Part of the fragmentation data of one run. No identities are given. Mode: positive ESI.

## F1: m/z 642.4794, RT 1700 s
95.077 4
105.069 7
106.072 5
108.089 4
109.115 6
124.121 4
255.231 100
255.932 4
256.233 30
264.128 4
269.698 5
288.139 4
311.297 5
330.219 10
357.142 4
369.358 4
371.230 6
387.313 14
389.277 4
409.363 5
623.330 6
625.446 56
626.456 31
627.456 11
639.371 8
640.412 5
640.536 9
642.483 70

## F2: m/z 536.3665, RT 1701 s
268.295 2
271.151 3
296.333 3
315.165 2
315.729 2
340.081 2
357.147 4
358.136 1
405.129 2
420.154 3
433.157 3
434.156 9
435.153 3
447.167 2
449.251 5
457.090 2
478.207 2
485.382 1
516.482 2
533.282 7
534.283 40
534.528 2
536.363 100

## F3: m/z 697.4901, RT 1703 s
104.103 22
133.084 44
265.165 31
285.280 82
286.286 31
305.741 32
309.271 27
316.141 24
317.701 26
327.764 59
328.259 44
329.315 100
333.191 25
349.778 31
353.226 39
357.148 26
371.224 40
372.263 27
388.233 26
523.411 21
553.464 25
567.441 24
573.345 21
591.389 32
688.961 58
689.466 60
694.482 64
695.455 88

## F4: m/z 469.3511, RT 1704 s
91.049 63
105.067 51
109.091 99
116.104 56
124.071 52
270.034 49
275.838 52
283.170 76
289.169 76
291.232 51
293.087 49
300.285 62
301.049 69
338.207 62
349.271 58
351.256 50
357.142 76
363.297 59
367.244 56
373.183 50
397.299 60
404.316 56
409.299 65
410.311 59
415.322 56
427.148 51
433.353 72
467.306 100

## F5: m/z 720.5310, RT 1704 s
95.078 3
121.087 3
133.087 3
135.116 3
291.222 4
316.108 3
333.262 3
335.255 7
336.263 2
357.150 4
431.234 3
443.266 6
511.350 3
512.357 3
529.367 4
530.355 2
569.403 17
570.412 4
574.445 2
577.519 3
627.433 4
703.501 19
704.498 9
705.510 4
717.478 4
718.470 3
718.590 5
720.526 100

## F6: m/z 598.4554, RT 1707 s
95.086 10
109.097 6
110.060 4
130.038 6
133.091 5
255.122 5
255.235 100
256.243 25
265.172 7
299.254 7
300.264 7
308.263 5
330.244 4
343.280 5
357.145 6
387.309 9
411.900 4
454.345 4
563.509 15
564.489 8
580.450 5
581.420 32
582.441 9
583.426 8
587.639 4
596.392 5
596.567 8
598.449 25

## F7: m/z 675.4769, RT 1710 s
133.084 79
265.162 24
274.181 22
285.278 62
291.231 100
305.748 39
309.185 37
313.200 36
327.757 54
328.260 31
329.301 85
330.206 94
335.266 42
350.273 28
353.209 32
373.326 30
381.227 25
397.248 23
399.237 68
429.255 30
525.378 79
526.374 54
543.400 45
583.413 38
659.475 96
660.473 54
666.971 27
673.513 32

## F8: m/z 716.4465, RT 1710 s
107.085 3
109.104 2
125.094 2
135.082 1
291.239 2
299.190 1
301.257 1
316.122 6
331.258 2
335.252 3
357.133 2
423.304 2
443.260 4
455.294 2
483.360 2
503.319 2
510.818 1
511.362 1
531.328 3
533.389 3
534.388 2
569.400 17
579.531 1
657.372 13
658.384 4
703.497 13
714.470 1
716.454 100

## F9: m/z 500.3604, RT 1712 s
87.043 34
91.051 18
96.041 7
102.052 8
107.071 7
118.074 8
121.063 13
132.081 8
271.168 15
291.232 34
292.237 7
315.176 10
322.374 9
338.074 7
340.136 8
355.130 7
357.168 25
358.146 10
364.126 8
389.252 8
397.292 11
428.280 7
440.305 7
447.421 7
481.284 13
482.383 8
485.328 8
500.357 100

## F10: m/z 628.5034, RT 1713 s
177.115 12
273.241 100
274.247 44
277.161 13
279.191 17
281.198 13
283.257 13
291.239 33
299.056 16
315.285 15
316.106 22
335.259 13
355.213 29
357.142 41
358.157 28
361.283 24
379.303 67
380.324 12
399.227 13
419.347 46
420.321 12
477.362 13
481.353 65
609.380 15
611.472 69
612.473 42
615.443 19
625.576 12

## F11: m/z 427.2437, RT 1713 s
102.125 2
105.067 3
110.106 2
121.061 2
122.021 2
149.017 7
150.027 5
157.103 2
211.046 2
248.725 2
277.225 2
292.219 2
301.139 18
309.112 2
315.115 17
316.116 2
317.137 3
318.145 3
333.193 2
340.281 2
356.264 2
368.367 2
391.356 2
410.358 2
411.278 2
424.295 3
425.221 6
427.248 100

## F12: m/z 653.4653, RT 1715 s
89.056 17
113.057 22
117.091 36
130.038 100
133.088 53
265.163 17
283.270 24
284.253 20
285.277 89
286.276 22
295.687 19
297.235 28
307.269 17
309.200 33
327.756 38
328.250 17
329.303 85
349.768 19
353.212 38
391.337 19
461.384 23
496.413 16
510.433 21
547.345 21
567.446 22
617.366 16
645.422 22
651.473 18

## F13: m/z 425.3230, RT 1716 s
116.060 3
119.082 5
121.028 11
123.038 3
128.111 4
149.024 76
150.031 7
167.033 5
219.137 4
279.157 7
283.144 3
284.206 4
291.223 21
305.241 6
315.119 9
354.242 4
355.243 6
357.142 4
365.199 7
366.240 4
369.158 3
374.250 6
389.307 3
397.698 3
405.174 3
407.386 4
410.360 3
423.304 100

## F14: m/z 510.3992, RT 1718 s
91.053 3
97.060 2
101.058 3
109.102 3
110.055 2
111.063 3
119.081 3
255.229 100
256.240 18
270.298 5
275.237 2
291.232 5
297.128 2
299.263 3
327.190 4
330.923 2
341.172 3
357.154 2
373.143 5
375.118 2
439.370 5
490.305 2
491.323 5
492.332 4
493.357 3
495.386 5
508.309 11
508.549 32

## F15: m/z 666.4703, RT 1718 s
108.088 2
124.999 5
258.161 3
261.179 2
283.271 4
284.131 2
284.270 3
293.235 3
305.243 2
327.155 2
335.168 9
336.173 4
337.161 3
353.166 3
357.148 19
358.142 5
364.254 2
502.331 2
525.313 2
558.985 2
566.164 2
630.406 2
631.398 2
647.439 2
663.456 2
664.466 2
664.612 2
666.471 100

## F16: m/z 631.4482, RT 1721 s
117.089 21
133.087 39
265.165 16
269.177 25
285.282 21
291.234 42
305.242 21
309.190 17
311.196 17
329.304 32
335.260 45
337.202 19
353.221 16
355.213 56
395.367 49
396.363 27
413.380 100
414.378 78
415.377 21
431.401 23
479.386 16
481.353 72
482.357 32
499.361 20
539.390 29
615.448 56
616.451 21
622.929 19

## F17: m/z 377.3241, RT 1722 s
91.052 45
95.082 45
98.983 62
105.037 45
119.076 46
122.058 31
131.078 46
141.159 44
144.068 53
250.078 51
251.034 64
252.063 43
273.189 100
299.235 49
316.329 32
318.117 34
318.324 42
319.271 35
335.165 82
336.152 51
340.247 44
343.303 45
344.262 53
357.251 29
361.163 27
362.299 33
363.251 30
375.267 38

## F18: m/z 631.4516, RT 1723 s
121.061 24
133.085 46
269.181 33
285.279 39
291.233 29
305.244 33
309.185 24
317.247 19
329.304 26
330.306 15
331.265 17
335.256 49
337.208 21
353.214 18
355.212 68
371.227 17
395.366 20
396.373 28
397.240 24
413.378 100
414.382 29
481.352 61
482.339 15
539.396 43
615.440 94
616.459 28
617.424 16
631.450 26

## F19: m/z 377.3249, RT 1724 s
107.072 69
108.081 51
121.102 72
133.083 51
155.073 100
175.003 34
204.081 66
215.174 21
251.054 51
252.063 19
255.235 55
256.235 54
273.217 30
283.256 58
299.023 40
299.224 82
300.158 46
310.200 21
320.292 27
325.276 49
335.169 58
335.243 42
340.309 76
352.316 45
358.272 24
359.173 42
375.085 55
375.276 87

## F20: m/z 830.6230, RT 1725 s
52.996 5
97.059 5
117.087 6
273.204 5
291.213 6
324.159 6
349.248 11
357.227 7
363.291 7
389.295 10
393.722 7
404.285 5
411.359 11
418.142 6
425.305 5
430.327 5
447.302 6
465.236 5
498.152 6
513.046 5
521.146 5
557.371 5
592.542 6
636.979 5
700.457 5
813.601 14
815.621 9
830.621 100

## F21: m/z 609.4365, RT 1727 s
115.070 22
117.085 20
133.087 62
265.159 15
283.261 100
285.278 77
295.202 17
295.712 17
297.222 16
309.187 31
311.211 26
319.230 15
327.207 21
327.759 23
329.306 91
330.311 18
353.216 55
355.076 16
371.116 16
371.796 14
397.250 20
415.263 15
474.310 17
549.419 14
573.341 15
591.359 24
600.938 23
607.372 25

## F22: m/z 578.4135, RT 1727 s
98.058 3
101.066 3
108.089 2
130.046 3
143.111 2
258.097 3
267.106 2
269.154 2
270.227 2
285.296 3
301.160 3
308.819 3
312.319 2
314.299 2
330.194 2
352.218 2
356.215 3
387.254 2
423.358 2
441.334 4
460.399 2
482.354 2
505.367 3
558.399 3
575.388 3
575.543 2
576.349 4
578.417 100

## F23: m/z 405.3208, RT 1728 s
91.048 8
101.064 15
109.064 7
111.019 9
153.048 9
251.048 10
255.226 21
256.224 11
265.184 11
266.173 12
276.133 8
277.208 15
283.057 7
285.161 6
293.207 8
295.227 9
299.247 7
323.328 8
332.184 6
343.321 7
369.285 6
370.297 7
371.292 7
372.230 9
388.239 7
388.350 18
389.274 8
403.280 100

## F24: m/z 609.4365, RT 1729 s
113.128 17
115.076 16
117.088 18
133.086 100
265.159 29
283.261 91
284.266 17
285.274 83
286.264 20
287.170 24
288.168 16
307.173 16
309.188 33
311.201 17
327.203 28
329.304 75
353.214 43
355.082 28
377.223 15
397.243 20
435.364 20
441.264 30
485.290 19
503.300 17
546.330 16
549.437 33
591.358 15
607.399 26

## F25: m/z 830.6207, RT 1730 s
109.096 5
113.059 4
117.089 11
148.115 5
273.241 4
331.245 5
351.431 5
383.326 5
398.158 4
412.324 4
420.272 4
424.288 5
424.671 4
447.313 4
465.266 4
482.506 4
542.133 4
619.321 4
625.600 4
649.434 4
724.393 4
759.440 4
796.520 4
801.403 4
813.580 9
814.591 13
815.600 4
830.619 100

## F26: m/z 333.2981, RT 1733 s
91.062 42
108.095 53
109.109 100
110.126 12
111.110 40
119.074 37
135.107 30
153.849 7
254.745 15
255.237 78
256.272 21
259.143 50
261.155 32
315.233 40
331.160 63
331.741 24

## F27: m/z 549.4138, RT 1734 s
103.043 17
117.092 100
126.096 19
130.159 21
133.103 19
158.116 19
268.286 20
279.144 26
291.216 76
292.229 26
301.127 22
304.270 17
310.243 18
313.173 22
349.261 49
353.203 17
357.132 20
375.165 17
377.216 19
378.252 22
407.310 48
425.293 19
431.350 22
448.304 18
476.316 33
489.249 17
541.386 21
547.378 71

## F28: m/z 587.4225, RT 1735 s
91.049 20
107.071 15
119.080 17
121.068 16
131.067 24
133.084 34
261.222 17
269.170 12
285.283 32
291.230 49
293.176 27
305.245 31
306.256 16
309.190 23
311.184 100
329.198 15
329.306 20
331.263 44
337.214 14
349.271 22
353.219 19
355.214 44
397.256 18
437.326 29
455.332 24
495.366 38
571.416 86
572.418 40

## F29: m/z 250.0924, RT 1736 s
104.931 8
105.034 11
106.028 18
106.084 18
112.028 31
113.013 100
114.051 18
123.086 11
129.086 13
130.040 77
131.017 7
176.051 18

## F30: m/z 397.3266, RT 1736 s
95.080 5
97.064 4
98.095 8
103.050 5
109.104 14
121.061 7
145.131 5
244.166 4
251.044 4
259.219 5
271.148 4
277.213 12
278.204 5
281.794 4
283.239 10
293.151 5
295.052 4
295.231 20
305.254 4
309.246 4
345.195 4
357.144 100
358.151 28
365.303 10
365.422 6
377.151 4
379.090 4
395.230 5

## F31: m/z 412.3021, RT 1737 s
91.066 47
95.088 45
109.084 42
121.064 36
135.077 36
254.198 33
265.147 33
269.190 34
273.041 41
281.140 45
301.955 35
327.208 35
334.246 43
339.314 47
340.264 30
341.293 86
342.273 36
357.410 35
359.292 100
360.287 34
369.120 83
373.120 40
376.328 48
377.339 51
385.257 33
388.076 31
410.324 53
412.305 49

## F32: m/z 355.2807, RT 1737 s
95.080 2
97.066 2
99.035 2
105.065 3
267.112 1
268.086 2
269.108 1
270.045 2
273.331 1
278.255 1
279.218 2
282.897 2
285.275 1
296.291 5
300.268 2
301.206 2
310.378 1
313.161 3
315.263 2
317.234 2
322.047 1
335.744 1
337.286 3
337.378 1
339.156 2
339.282 1
353.294 4
355.281 100

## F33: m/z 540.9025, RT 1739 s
105.061 5
107.081 5
117.091 9
119.084 4
261.221 4
273.233 14
274.239 4
283.273 7
291.243 7
292.057 7
301.261 4
305.253 10
311.195 9
327.204 6
331.277 11
332.276 5
335.248 4
343.208 4
357.148 5
360.297 4
426.111 5
522.307 6
523.414 15
524.415 4
525.431 4
527.399 8
538.305 4
538.589 100

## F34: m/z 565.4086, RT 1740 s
109.098 28
133.085 53
262.249 42
265.169 37
275.211 24
280.272 16
285.277 76
295.703 21
296.326 43
297.336 21
298.348 100
299.354 16
309.189 28
310.320 29
312.323 56
313.327 19
329.301 63
353.223 28
357.151 50
360.321 20
397.238 18
425.357 16
479.391 22
518.372 17
547.338 17
562.369 22
562.574 29
563.568 70

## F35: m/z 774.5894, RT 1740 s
95.096 7
115.070 7
274.258 7
284.263 7
307.249 10
317.128 9
324.292 7
329.157 7
331.170 7
352.251 9
357.158 10
367.231 10
377.254 9
423.321 7
467.375 9
468.361 7
469.383 8
525.380 7
537.502 7
562.322 7
582.426 10
604.544 10
608.349 8
609.306 8
691.297 8
757.554 9
758.508 8
774.584 100

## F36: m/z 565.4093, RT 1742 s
117.085 34
133.085 100
265.180 17
282.280 19
283.187 17
285.281 61
296.332 19
297.221 15
298.350 58
299.346 22
309.196 62
312.326 48
314.343 16
327.190 32
329.312 53
330.302 27
353.215 41
354.227 19
357.142 38
377.215 15
397.248 20
409.245 18
415.243 17
441.271 23
450.795 16
503.302 46
547.331 54
562.564 39

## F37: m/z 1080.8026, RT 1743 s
99.072 2
117.089 16
123.097 3
291.212 2
307.265 2
349.245 2
353.295 3
357.149 6
382.272 2
385.149 2
387.303 3
423.324 4
437.267 2
486.371 3
519.188 3
565.297 3
595.365 3
627.512 4
649.372 2
751.486 2
808.584 3
835.513 4
905.397 3
944.558 3
945.569 2
1063.776 3
1064.776 3
1080.800 100

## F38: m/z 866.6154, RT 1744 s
110.057 42
291.237 38
292.232 43
311.199 53
316.224 54
318.245 41
357.144 54
385.128 40
387.176 44
389.291 57
401.275 78
401.753 49
405.143 47
410.270 38
423.310 42
437.321 38
441.289 45
469.326 78
481.350 100
532.323 46
535.466 48
556.987 41
658.448 41
701.468 52
708.654 56
773.558 43
832.574 47
849.629 48

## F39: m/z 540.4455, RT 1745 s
105.066 6
107.075 5
117.083 8
129.074 3
133.084 4
273.246 31
274.250 14
291.257 11
292.054 6
298.339 4
299.323 3
305.259 3
308.922 3
310.074 3
311.196 5
327.197 5
331.281 15
335.261 5
349.284 9
389.317 3
391.320 3
407.338 4
426.108 6
523.415 17
527.387 3
537.579 16
538.415 4
538.589 100

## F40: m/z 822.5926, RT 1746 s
107.048 8
121.096 18
136.044 8
184.067 9
261.201 9
268.018 8
274.219 8
291.241 10
295.222 10
302.097 9
318.702 10
322.143 8
357.132 8
365.307 18
385.210 8
389.249 17
401.332 14
416.367 9
419.328 10
423.305 46
424.327 16
555.320 9
578.375 8
613.446 10
614.454 10
672.481 8
806.573 14
822.596 100

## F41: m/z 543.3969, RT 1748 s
105.070 32
119.076 21
133.086 67
267.159 19
271.152 13
273.239 29
285.276 43
287.238 15
291.240 23
292.055 31
305.250 100
306.255 27
309.193 22
311.185 81
312.197 17
327.205 16
329.307 24
331.283 15
345.278 18
349.277 16
397.250 20
451.336 15
523.413 15
527.395 39
528.400 31
540.545 31
541.321 14
541.539 16

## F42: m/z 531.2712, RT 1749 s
92.056 10
105.066 27
107.081 11
112.087 9
119.093 22
121.059 17
135.089 11
265.206 9
273.270 10
291.230 100
293.182 11
311.189 53
312.187 12
357.148 13
359.175 13
387.242 13
389.252 9
397.189 12
399.303 10
437.347 11
463.395 9
481.369 9
497.344 11
513.366 13
515.251 9
528.526 17
529.378 11
529.525 19

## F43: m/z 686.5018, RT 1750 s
109.096 4
117.091 3
257.244 4
265.177 3
271.766 4
307.200 4
309.278 4
314.122 3
335.162 5
353.259 12
354.272 12
357.145 100
358.157 18
373.108 7
383.235 4
398.178 6
428.252 4
433.332 4
473.260 21
474.264 8
495.403 6
503.278 4
547.475 9
548.487 3
667.531 3
671.441 4
684.578 6
686.506 60

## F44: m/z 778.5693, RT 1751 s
107.085 4
130.040 4
258.148 5
274.218 4
275.239 6
291.223 5
292.244 4
305.261 5
309.126 4
325.213 4
327.202 4
357.141 7
382.158 5
418.226 4
423.304 7
449.304 4
487.282 10
539.640 4
569.406 12
570.403 6
571.399 7
627.441 7
628.453 5
645.437 5
717.465 4
761.545 13
762.528 4
778.562 100

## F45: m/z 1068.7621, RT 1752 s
110.055 4
133.091 4
277.220 5
310.189 5
338.082 5
344.202 4
367.214 5
397.322 4
423.320 6
430.272 6
461.201 4
479.990 5
537.363 8
589.590 5
613.325 5
623.775 5
669.702 4
673.401 5
684.234 4
702.532 4
756.545 12
757.527 7
758.451 13
758.742 4
760.593 4
1009.967 5
1066.765 5
1068.762 100

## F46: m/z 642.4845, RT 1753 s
110.056 4
262.171 5
265.171 5
300.243 5
314.188 5
330.207 7
349.263 5
353.254 4
354.283 5
355.216 7
356.276 5
357.141 13
365.244 5
383.279 6
413.365 5
429.229 17
429.397 4
457.251 5
459.302 9
520.328 8
554.276 5
622.335 5
625.476 17
628.492 5
639.437 5
640.389 6
640.536 5
642.478 100

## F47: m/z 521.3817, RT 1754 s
89.058 4
107.085 4
110.058 4
117.087 7
133.084 9
176.104 5
206.104 4
270.079 52
271.077 13
285.267 6
288.084 100
288.202 7
289.084 19
309.208 8
329.305 12
330.129 10
330.305 4
344.077 13
353.213 9
374.120 6
386.129 6
397.240 10
404.128 13
405.126 4
446.188 4
459.292 4
519.291 4
519.405 6

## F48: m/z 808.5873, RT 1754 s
95.084 6
103.050 4
109.106 3
123.117 4
124.118 3
146.986 14
265.252 3
311.274 3
366.321 3
403.250 3
423.309 6
424.049 3
467.266 3
475.282 2
487.287 3
504.342 5
505.335 3
592.373 3
603.538 4
604.532 8
625.528 6
627.499 3
676.610 3
749.523 7
750.499 19
764.789 3
791.532 4
808.584 100

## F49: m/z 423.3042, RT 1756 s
93.028 1
95.079 1
111.124 1
121.030 3
127.111 31
128.113 2
129.025 1
129.123 1
149.025 7
167.061 1
301.137 1
317.274 1
322.256 1
323.162 1
357.141 2
365.191 1
371.269 1
381.215 1
406.208 1
421.036 1
421.178 1
421.325 4
423.307 100

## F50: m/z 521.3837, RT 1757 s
89.056 6
97.095 8
111.118 11
117.088 14
133.085 48
134.093 7
176.097 10
265.170 6
270.072 66
271.071 9
283.168 14
285.275 17
288.087 100
289.095 10
300.085 12
309.195 8
325.291 11
327.198 14
329.300 12
330.133 19
330.307 8
344.076 27
353.219 15
397.234 11
404.134 11
459.287 11
503.306 12
504.313 7

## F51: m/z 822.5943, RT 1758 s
100.083 5
101.057 5
121.064 9
135.077 8
256.120 5
261.233 5
284.189 5
291.243 9
303.193 6
308.178 7
333.239 5
357.133 6
381.238 5
389.268 5
402.317 5
403.228 6
423.303 41
424.328 6
487.274 5
613.432 21
614.431 40
615.433 5
642.440 7
671.471 6
805.560 26
806.573 23
807.587 10
822.591 100

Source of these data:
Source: Bacillus tequilensis
Acquired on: micrOTOF-Q II
Preparation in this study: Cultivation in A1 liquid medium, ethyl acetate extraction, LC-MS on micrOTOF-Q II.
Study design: Marine bacteria isolated from Brazilian waters were grown in A1 liquid medium and extracted with ethyl acetate. The design compares different isolates against a medium-only control.
Medium: A1 liquid medium
Material: bacterial culture extract
Method: micrOTOF-Q II
Strain: BRB-191
Extract: ethyl acetate
Data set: Marine Bacteria from Sao / Brazil
